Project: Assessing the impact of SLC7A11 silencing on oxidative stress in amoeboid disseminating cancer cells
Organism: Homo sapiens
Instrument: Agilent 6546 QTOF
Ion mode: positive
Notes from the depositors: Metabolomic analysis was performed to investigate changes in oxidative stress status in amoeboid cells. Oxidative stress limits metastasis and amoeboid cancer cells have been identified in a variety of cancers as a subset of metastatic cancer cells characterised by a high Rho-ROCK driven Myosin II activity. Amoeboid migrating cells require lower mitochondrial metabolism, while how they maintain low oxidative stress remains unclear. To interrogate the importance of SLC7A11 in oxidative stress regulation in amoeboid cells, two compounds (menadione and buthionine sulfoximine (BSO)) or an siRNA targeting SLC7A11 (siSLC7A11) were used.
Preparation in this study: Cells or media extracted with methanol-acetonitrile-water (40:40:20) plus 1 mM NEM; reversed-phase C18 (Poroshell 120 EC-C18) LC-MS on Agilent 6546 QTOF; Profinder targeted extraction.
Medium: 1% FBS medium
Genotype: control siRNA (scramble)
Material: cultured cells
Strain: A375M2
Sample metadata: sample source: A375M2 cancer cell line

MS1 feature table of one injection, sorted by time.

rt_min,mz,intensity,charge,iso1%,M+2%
6.02,956.725,2.6e3,-,-,-
6.04,436.832,2.7e3,-,-,-
6.06,846.699,4.3e3,-,-,-
6.06,394.841,4.1e3,-,-,-
6.06,960.966,3.2e3,-,-,-
6.06,405.848,2.7e3,-,-,-
6.07,670.745,3.4e3,-,-,-
6.07,862.664,3.2e3,-,-,-
6.07,967.063,2.6e3,-,-,-
6.09,353.341,3.0e3,-,-,-
6.09,1016.637,2.5e3,-,-,-
6.11,552.855,5.0e3,-,-,-
6.11,394.872,5.0e3,-,-,-
6.11,112.112,3.0e3,-,-,-
6.11,612.793,2.7e3,-,-,-
6.12,432.820,3.3e3,-,-,-
6.14,780.760,4.9e3,-,-,-
6.14,313.885,4.7e3,-,-,-
6.14,258.917,2.9e3,-,-,-
6.14,213.898,2.8e3,-,-,-
6.14,236.885,2.6e3,-,-,-
6.16,923.009,3.6e3,-,-,-
6.16,311.312,3.0e3,-,-,-
6.16,698.731,3.0e3,-,-,-
6.17,160.180,3.5e3,-,-,-
6.17,830.716,2.8e3,-,-,-
6.17,1000.677,2.6e3,-,-,-
6.19,670.735,5.0e3,-,-,-
6.19,392.884,3.7e3,-,-,-
6.19,676.759,2.8e3,-,-,-
6.19,527.793,2.6e3,-,-,-
6.19,112.006,2.5e3,-,-,-
6.21,840.678,4.7e3,-,-,-
6.21,546.794,2.8e3,-,-,-
6.22,282.906,3.5e3,-,-,-
6.22,306.890,3.0e3,-,-,-
6.26,830.731,3.8e3,-,-,-
6.26,129.138,3.8e3,-,-,-
6.26,356.886,3.7e3,-,-,-
6.27,240.968,3.3e3,-,-,-
